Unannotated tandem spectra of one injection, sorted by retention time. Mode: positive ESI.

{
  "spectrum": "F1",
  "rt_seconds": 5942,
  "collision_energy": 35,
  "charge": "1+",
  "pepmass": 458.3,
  "msms": [[271.0, 2.39], [311.5, 2.21], [323.2, 2.83], [381.5, 2.96], [400.1, 2.13], [415.3, 2.76], [423.4, 100.00], [437.5, 2.32], [438.1, 4.08], [440.5, 17.60], [441.2, 40.80]]
}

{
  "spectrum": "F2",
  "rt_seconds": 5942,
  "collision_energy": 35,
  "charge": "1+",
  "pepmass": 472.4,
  "msms": [[353.3, 13.33], [423.4, 100.00], [441.2, 13.11], [455.5, 2.38]]
}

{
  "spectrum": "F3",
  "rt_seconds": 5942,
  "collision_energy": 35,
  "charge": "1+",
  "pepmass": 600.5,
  "msms": [[257.0, 3.23], [265.2, 3.69], [301.3, 6.37], [319.6, 2.30], [350.3, 2.14], [415.3, 2.73], [451.4, 6.67], [478.9, 12.59], [494.7, 2.16], [539.5, 2.76], [581.9, 7.04], [583.3, 100.00]]
}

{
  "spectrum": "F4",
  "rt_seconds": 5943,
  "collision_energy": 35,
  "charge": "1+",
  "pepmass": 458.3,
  "msms": [[279.3, 2.24], [309.2, 2.42], [341.1, 2.27], [353.4, 5.86], [371.4, 3.79], [383.4, 2.41], [411.7, 4.04], [423.4, 100.00], [426.7, 2.74], [439.9, 4.96], [441.0, 40.60], [458.0, 4.22]]
}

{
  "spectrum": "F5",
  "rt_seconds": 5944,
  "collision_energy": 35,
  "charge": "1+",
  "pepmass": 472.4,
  "msms": [[353.3, 14.44], [423.4, 100.00], [441.4, 7.42], [454.3, 2.91], [455.4, 2.33]]
}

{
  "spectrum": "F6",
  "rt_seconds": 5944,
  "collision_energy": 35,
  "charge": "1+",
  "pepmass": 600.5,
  "msms": [[257.2, 3.99], [301.1, 3.65], [388.8, 2.31], [415.2, 4.51], [433.4, 2.71], [451.6, 3.98], [479.2, 14.69], [554.1, 2.08], [583.2, 100.00]]
}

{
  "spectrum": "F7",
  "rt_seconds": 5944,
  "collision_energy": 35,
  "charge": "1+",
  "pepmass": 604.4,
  "msms": [[172.2, 3.83], [305.4, 7.76], [306.3, 2.72], [359.2, 2.51], [367.5, 7.03], [395.4, 4.93], [447.4, 11.76], [453.3, 2.05], [465.4, 2.70], [489.1, 2.72], [506.7, 3.15], [512.0, 3.03], [543.6, 6.55], [544.4, 2.05], [555.1, 2.36], [561.2, 4.95], [563.1, 3.06], [573.6, 2.28], [587.3, 100.00], [587.9, 5.35]]
}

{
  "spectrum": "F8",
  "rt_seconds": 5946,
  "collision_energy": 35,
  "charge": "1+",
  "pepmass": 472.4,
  "msms": [[353.4, 15.41], [423.4, 100.00], [441.3, 8.41], [455.2, 5.23]]
}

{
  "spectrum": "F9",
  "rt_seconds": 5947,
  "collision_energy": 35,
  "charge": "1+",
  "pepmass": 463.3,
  "msms": [[193.2, 2.16], [209.3, 2.11], [271.0, 2.26], [283.2, 3.41], [291.2, 11.91], [301.1, 2.08], [319.3, 100.00], [320.4, 4.96], [335.2, 5.15], [341.3, 2.03], [343.4, 3.88], [347.0, 3.19], [375.3, 78.03], [376.2, 4.44], [392.6, 2.06], [418.6, 2.10], [445.4, 6.67], [454.3, 2.96], [463.6, 3.38]]
}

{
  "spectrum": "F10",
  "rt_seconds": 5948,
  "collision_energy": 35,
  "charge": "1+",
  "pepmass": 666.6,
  "msms": [[215.2, 24.88], [287.2, 29.15], [364.5, 100.00], [401.2, 22.03], [411.4, 17.79], [427.0, 17.75], [456.4, 16.28], [479.2, 50.59], [505.6, 37.60], [578.6, 29.52], [648.4, 17.75], [649.2, 86.62]]
}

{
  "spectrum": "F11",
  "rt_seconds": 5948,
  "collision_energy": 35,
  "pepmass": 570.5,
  "msms": [[218.9, 20.81], [230.9, 8.34], [300.9, 32.25], [327.1, 12.74], [331.1, 26.93], [362.2, 22.25], [371.2, 18.43], [386.2, 18.36], [386.8, 9.06], [447.5, 9.41], [464.8, 8.38], [485.4, 10.77], [496.4, 7.64], [503.2, 26.10], [520.5, 16.87], [534.1, 11.01], [536.8, 6.57], [539.4, 24.37], [540.7, 11.27], [552.6, 96.19], [553.4, 100.00], [570.6, 10.11]]
}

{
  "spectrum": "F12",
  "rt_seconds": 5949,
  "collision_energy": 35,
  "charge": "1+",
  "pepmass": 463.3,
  "msms": [[195.4, 3.90], [197.1, 3.27], [211.9, 4.99], [247.5, 3.78], [264.3, 4.15], [270.6, 8.01], [278.4, 6.18], [279.3, 3.39], [287.1, 2.37], [291.1, 18.47], [313.5, 4.40], [319.4, 100.00], [320.6, 4.30], [353.2, 10.67], [375.3, 97.85], [403.4, 4.26], [404.4, 3.05], [419.4, 5.18], [420.5, 8.96], [422.1, 8.16], [445.1, 16.08]]
}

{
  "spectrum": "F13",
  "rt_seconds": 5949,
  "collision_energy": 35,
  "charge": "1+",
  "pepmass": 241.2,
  "msms": [[125.0, 2.52], [149.1, 4.72], [156.9, 5.21], [171.0, 6.93], [185.1, 9.57], [191.1, 2.29], [205.2, 21.17], [223.2, 100.00]]
}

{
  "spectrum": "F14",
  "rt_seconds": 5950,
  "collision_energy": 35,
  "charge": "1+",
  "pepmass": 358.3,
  "msms": [[165.2, 2.88], [173.0, 3.44], [227.1, 2.13], [240.2, 2.47], [271.3, 100.00], [272.2, 4.61], [295.4, 6.74], [299.2, 2.68], [309.4, 3.61], [312.4, 87.06], [340.3, 70.70], [341.3, 18.12]]
}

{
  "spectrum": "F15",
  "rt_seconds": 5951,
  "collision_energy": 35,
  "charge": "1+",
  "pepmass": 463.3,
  "msms": [[193.2, 3.00], [195.0, 2.85], [263.2, 2.32], [273.0, 3.50], [285.8, 3.08], [291.2, 16.94], [319.3, 100.00], [320.4, 2.68], [323.2, 2.38], [335.3, 2.71], [347.2, 3.95], [371.2, 2.11], [375.3, 63.23], [376.6, 3.49], [389.4, 2.97], [403.5, 7.16], [414.4, 4.43], [420.1, 3.53], [429.5, 2.06], [431.3, 3.36], [441.1, 4.68], [445.4, 3.42]]
}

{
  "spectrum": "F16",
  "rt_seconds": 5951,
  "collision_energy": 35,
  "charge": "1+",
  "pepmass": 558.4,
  "msms": [[178.1, 2.07], [223.1, 2.18], [301.1, 5.52], [353.3, 3.02], [372.4, 6.06], [423.4, 45.46], [441.1, 5.53], [471.2, 2.07], [495.3, 2.04], [497.2, 2.06], [498.1, 2.48], [515.2, 2.69], [540.3, 100.00], [541.4, 17.04]]
}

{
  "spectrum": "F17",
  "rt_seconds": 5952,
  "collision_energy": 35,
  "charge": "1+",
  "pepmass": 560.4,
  "msms": [[215.1, 2.26], [265.0, 4.28], [277.2, 4.96], [305.3, 2.76], [308.3, 2.79], [309.1, 2.57], [396.8, 2.35], [403.2, 9.31], [407.4, 10.38], [424.9, 6.18], [427.3, 3.11], [429.2, 2.18], [436.3, 2.70], [524.3, 2.18], [542.2, 21.00], [543.3, 100.00]]
}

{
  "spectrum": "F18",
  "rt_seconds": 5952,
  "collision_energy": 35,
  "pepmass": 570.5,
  "msms": [[223.2, 5.77], [227.1, 4.12], [236.3, 9.00], [242.9, 4.53], [287.3, 3.88], [298.2, 3.73], [301.3, 4.22], [331.2, 14.36], [357.5, 5.94], [371.3, 27.64], [402.7, 4.07], [435.4, 3.95], [437.0, 8.28], [453.3, 5.56], [464.5, 4.97], [477.2, 4.68], [503.8, 5.38], [509.5, 4.83], [520.8, 3.92], [539.4, 61.23], [552.7, 42.16], [553.5, 100.00]]
}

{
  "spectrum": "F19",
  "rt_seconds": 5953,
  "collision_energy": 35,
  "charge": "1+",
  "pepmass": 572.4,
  "msms": [[175.5, 3.62], [258.2, 3.42], [261.5, 3.28], [309.6, 2.14], [316.5, 2.21], [353.3, 13.35], [374.5, 2.09], [389.1, 2.93], [415.5, 2.01], [421.1, 2.02], [423.4, 100.00], [440.8, 4.90], [441.5, 9.52], [456.5, 3.35], [504.1, 3.40], [515.6, 3.79], [540.2, 6.42], [541.2, 7.40], [554.2, 26.73], [554.8, 2.80]]
}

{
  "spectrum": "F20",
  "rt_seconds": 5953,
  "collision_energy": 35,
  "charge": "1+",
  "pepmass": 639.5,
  "msms": [[201.0, 4.56], [311.3, 4.02], [383.0, 5.60], [389.2, 15.14], [407.1, 11.78], [411.1, 4.56], [425.7, 11.30], [429.4, 17.53], [437.3, 12.98], [439.4, 100.00], [455.0, 6.16], [457.2, 19.46], [467.4, 13.00], [468.7, 3.74], [505.5, 5.18], [513.5, 43.53], [523.4, 4.31], [541.6, 8.73], [551.9, 4.04], [553.6, 10.06], [579.2, 4.01], [621.8, 11.02]]
}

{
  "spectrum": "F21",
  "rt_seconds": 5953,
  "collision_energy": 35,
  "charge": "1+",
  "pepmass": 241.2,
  "msms": [[84.9, 2.88], [137.1, 2.07], [143.2, 3.01], [157.0, 5.51], [167.0, 2.68], [171.1, 7.81], [185.1, 3.66], [205.2, 17.81], [223.2, 100.00]]
}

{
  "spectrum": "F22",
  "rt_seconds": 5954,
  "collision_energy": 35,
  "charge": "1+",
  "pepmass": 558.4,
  "msms": [[243.5, 2.12], [270.9, 3.94], [423.4, 42.11], [424.0, 3.70], [437.4, 2.70], [439.0, 5.61], [441.1, 6.68], [453.4, 2.11], [491.4, 2.90], [509.4, 4.86], [513.4, 3.32], [523.2, 4.39], [540.2, 100.00], [541.4, 40.87]]
}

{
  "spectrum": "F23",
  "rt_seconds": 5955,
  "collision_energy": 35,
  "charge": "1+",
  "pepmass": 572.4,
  "msms": [[330.6, 2.70], [353.4, 9.26], [355.1, 3.08], [407.3, 2.20], [423.4, 100.00], [441.2, 10.49], [504.5, 3.23], [536.7, 4.39], [540.4, 5.69], [554.4, 28.88], [555.6, 2.17]]
}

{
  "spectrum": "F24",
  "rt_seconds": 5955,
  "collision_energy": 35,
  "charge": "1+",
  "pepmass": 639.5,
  "msms": [[351.3, 2.97], [355.3, 4.96], [371.4, 6.57], [389.3, 16.30], [391.6, 3.67], [407.0, 7.90], [411.4, 10.33], [419.2, 2.98], [429.0, 7.84], [439.5, 100.00], [457.1, 34.03], [467.7, 11.00], [485.6, 5.15], [505.4, 2.83], [513.4, 21.96], [541.4, 6.37], [553.4, 4.65], [611.6, 5.17], [617.2, 2.20], [620.9, 4.09], [621.6, 15.26], [622.5, 3.63]]
}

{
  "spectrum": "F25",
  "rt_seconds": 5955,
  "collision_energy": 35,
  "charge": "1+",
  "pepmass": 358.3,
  "msms": [[239.3, 8.83], [244.0, 4.17], [262.3, 4.50], [264.3, 3.94], [267.4, 3.39], [271.3, 65.67], [295.1, 28.25], [312.4, 100.00], [340.3, 77.83], [341.4, 49.02]]
}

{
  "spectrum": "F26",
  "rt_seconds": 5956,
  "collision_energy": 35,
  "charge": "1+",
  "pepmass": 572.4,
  "msms": [[166.2, 4.69], [214.7, 3.26], [283.4, 4.59], [372.3, 4.47], [414.9, 3.78], [423.3, 100.00], [441.3, 32.69], [528.8, 5.76], [540.7, 11.37], [554.4, 13.40], [555.5, 4.50]]
}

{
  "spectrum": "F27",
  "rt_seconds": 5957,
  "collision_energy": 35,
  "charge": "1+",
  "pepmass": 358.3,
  "msms": [[215.1, 2.90], [240.2, 3.97], [245.3, 2.47], [266.3, 2.17], [271.3, 100.00], [295.3, 3.00], [298.4, 4.80], [312.4, 71.34], [326.7, 5.21], [340.3, 65.53], [341.2, 17.31]]
}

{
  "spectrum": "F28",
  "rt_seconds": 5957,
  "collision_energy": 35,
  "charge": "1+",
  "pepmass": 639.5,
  "msms": [[229.2, 3.45], [230.1, 2.82], [331.3, 5.21], [359.3, 3.03], [368.9, 7.68], [389.2, 6.52], [406.9, 2.97], [411.6, 14.71], [429.0, 3.10], [437.3, 3.87], [439.5, 100.00], [449.4, 3.62], [457.0, 18.02], [467.5, 22.33], [468.3, 3.43], [479.0, 6.72], [485.3, 7.44], [509.6, 3.92], [513.4, 21.33], [541.5, 5.02], [611.5, 3.09], [621.2, 12.00]]
}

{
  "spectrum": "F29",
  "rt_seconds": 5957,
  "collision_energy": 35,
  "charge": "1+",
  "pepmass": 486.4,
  "msms": [[185.2, 9.61], [231.3, 10.51], [283.1, 13.78], [314.4, 21.96], [315.3, 100.00], [334.4, 26.27], [335.1, 7.75], [337.1, 10.98], [370.3, 15.66], [386.6, 9.48], [395.2, 7.67], [419.4, 18.98], [423.6, 60.69], [428.6, 8.12], [436.8, 34.03], [439.0, 13.20], [440.1, 96.92], [444.5, 19.87], [449.4, 26.22], [454.8, 25.88], [468.4, 64.26], [469.2, 40.60]]
}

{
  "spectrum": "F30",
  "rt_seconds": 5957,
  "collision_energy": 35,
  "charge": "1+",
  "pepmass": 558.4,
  "msms": [[221.0, 2.90], [256.9, 2.32], [302.3, 2.83], [353.3, 6.54], [372.4, 4.07], [389.0, 2.28], [423.4, 55.18], [433.3, 2.06], [440.9, 8.09], [452.1, 3.24], [461.8, 3.40], [491.4, 3.40], [496.5, 2.17], [509.4, 3.24], [540.3, 100.00], [541.4, 27.37]]
}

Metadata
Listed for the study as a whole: food metagenome, blank sample
Instrument: LTQ-FT (Thermo Fisher Scientific)
Sample: food: Cheese (Parmesan); organism: food metagenome
Data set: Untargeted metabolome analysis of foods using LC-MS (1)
